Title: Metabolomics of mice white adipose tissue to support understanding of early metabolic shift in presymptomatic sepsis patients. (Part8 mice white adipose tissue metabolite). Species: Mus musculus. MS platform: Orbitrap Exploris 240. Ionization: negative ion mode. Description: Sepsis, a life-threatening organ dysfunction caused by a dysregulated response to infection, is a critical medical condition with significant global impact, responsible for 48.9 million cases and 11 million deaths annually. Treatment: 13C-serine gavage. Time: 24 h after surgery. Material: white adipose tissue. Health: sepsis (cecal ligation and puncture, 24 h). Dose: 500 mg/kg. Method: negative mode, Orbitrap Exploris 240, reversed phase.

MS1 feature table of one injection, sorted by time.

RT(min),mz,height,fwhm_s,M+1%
0.66,205.936,5.6e4,49,-
0.66,265.851,4.3e4,48,-
0.68,163.847,1.8e5,41,-
0.68,179.936,1.6e5,60,-
0.68,153.913,1.6e5,48,-
0.68,463.794,1.1e5,53,-
0.68,143.884,9.5e4,41,-
0.68,242.887,6.1e4,37,-
0.68,126.874,3.6e4,27,-
0.69,187.874,1.9e5,42,-
0.69,209.834,1.4e5,41,-
0.69,213.873,1.0e5,42,-
0.69,148.879,8.1e4,38,-
0.69,352.853,7.6e4,37,-
0.69,145.881,6.1e4,34,-
0.69,141.912,5.2e4,45,-
0.69,199.805,3.6e4,31,-
0.69,230.843,3.4e4,36,-
0.69,150.876,3.1e4,22,-
0.70,219.845,1.6e5,49,-
0.70,221.842,1.1e5,50,-
0.74,265.890,6.6e4,28,-
0.74,267.848,3.1e4,48,-
0.77,226.900,7.7e4,40,-
0.77,498.785,6.0e4,58,-
0.77,216.871,3.3e4,18,-
0.79,116.928,1.8e5,7,-
0.79,233.931,1.5e5,62,-
0.79,223.902,1.3e5,47,-
0.79,148.919,5.5e4,63,-
0.79,275.919,5.4e4,30,-
0.79,420.790,3.2e4,57,-
0.79,191.867,3.0e4,43,-
0.80,500.785,4.0e4,38,-
0.86,123.902,1.6e5,22,-
0.86,236.930,1.0e5,63,-
0.86,293.885,6.8e4,22,-
0.86,240.872,4.4e4,43,-
0.88,255.822,5.0e4,38,-
0.88,455.787,3.8e4,43,-
0.90,309.856,4.6e4,55,-
0.91,212.882,4.9e4,28,-
0.92,133.907,9.6e4,6,-
0.92,193.877,3.7e4,11,-
0.92,316.801,3.4e4,10,-
0.94,173.876,3.3e4,48,-
0.94,283.856,3.2e4,20,-
0.97,160.842,1.9e5,51,-
0.97,162.839,1.6e5,48,-
0.97,187.861,6.3e4,9,-
0.97,189.858,4.0e4,9,-
0.97,248.887,3.3e4,7,-
0.98,257.819,4.8e4,43,-
0.99,246.965,6.0e4,9,-
0.99,75.009,3.0e4,32,-
1.00,220.909,7.3e4,25,-
1.00,303.913,6.0e4,28,-
1.00,157.863,4.3e4,42,-
1.00,161.926,4.1e4,5,-
1.00,159.860,3.5e4,9,-
1.00,421.840,3.4e4,4,-
1.01,418.894,2.0e5,3,17
1.01,114.989,1.9e5,4,-
1.01,178.949,1.7e5,4,-
1.01,294.880,1.3e5,4,24
1.01,450.844,1.3e5,4,-
1.01,402.917,1.1e5,3,26
1.01,564.828,1.1e5,3,-
1.01,548.852,1.0e5,3,-
1.01,306.907,6.6e4,4,-
1.01,365.884,5.9e4,4,-
1.01,276.897,5.0e4,4,-
1.01,317.886,4.8e4,3,-
1.01,275.906,4.7e4,4,-
1.01,532.875,4.5e4,2,-
1.01,305.909,4.4e4,4,-
1.01,118.966,4.3e4,3,-
1.01,328.894,4.0e4,4,-
1.01,308.906,3.7e4,3,-
1.01,150.954,3.5e4,3,-
1.01,289.949,3.0e4,3,-
1.02,134.875,1.9e5,4,-
1.02,302.874,1.4e5,3,-
1.02,180.862,1.3e5,4,-
1.02,178.865,1.1e5,4,-
1.02,306.869,1.0e5,3,-
1.02,144.904,8.2e4,4,-
1.02,312.903,6.5e4,3,-
1.02,182.860,6.1e4,4,-
1.02,188.894,5.9e4,3,-
1.02,580.803,5.9e4,6,-
1.02,110.943,5.9e4,3,-
1.02,140.868,5.6e4,4,-
1.02,100.914,4.8e4,3,-
1.02,336.821,4.7e4,3,-
1.02,306.829,4.7e4,3,-
1.02,190.890,4.2e4,8,-
1.02,310.857,3.8e4,3,-
1.02,102.911,3.7e4,4,-
1.02,154.933,3.5e4,4,-
